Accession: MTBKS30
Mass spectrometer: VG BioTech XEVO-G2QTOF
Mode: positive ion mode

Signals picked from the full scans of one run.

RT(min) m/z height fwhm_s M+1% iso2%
2.70 1417.348 2.7e2 8 - -
2.70 394.587 2.6e2 10 - -
2.70 147.043 2.1e2 6 - -
2.70 724.210 2.1e2 7 - -
2.70 804.111 1.3e2 7 - -
2.70 225.143 1.2e2 7 - -
2.73 147.931 1.6e2 9 - -
2.73 182.981 1.6e2 8 - -
2.73 165.053 1.5e2 7 - -
2.73 725.181 1.5e2 16 - -
2.73 125.060 1.3e2 8 - -
2.74 718.120 2.8e2 5 - -
2.74 809.106 2.6e2 8 - -
2.74 1090.773 1.7e2 17 - -
2.74 1089.228 1.5e2 7 - -
2.74 164.046 1.4e2 14 - -
2.74 600.082 1.4e2 6 - -
2.75 726.208 4.2e2 6 - -
2.75 1470.323 2.4e2 7 - -
2.75 745.157 1.7e2 11 - -
2.75 630.238 1.7e2 7 - -
2.75 386.594 1.5e2 5 - -
2.75 743.156 1.2e2 8 - -
2.77 804.144 3.8e2 9 - -
2.77 736.671 3.7e2 11 - -
2.77 175.060 2.6e2 8 - -
2.77 499.138 2.5e2 10 - -
2.77 659.164 2.2e2 12 - -
2.77 731.193 1.9e2 5 - -
2.77 537.164 1.7e2 9 - -
2.77 913.202 1.4e2 4 - -
2.77 354.091 1.3e2 10 - -
2.77 516.138 1.2e2 4 - -
2.78 803.123 3.6e2 7 - -
2.78 725.197 2.4e2 7 - -
2.78 157.049 2.0e2 10 - -
2.78 130.962 1.9e2 12 - -
2.80 345.135 4.0e2 4 19 -
2.81 662.171 2.2e2 6 - -
2.81 181.053 1.8e2 7 - -
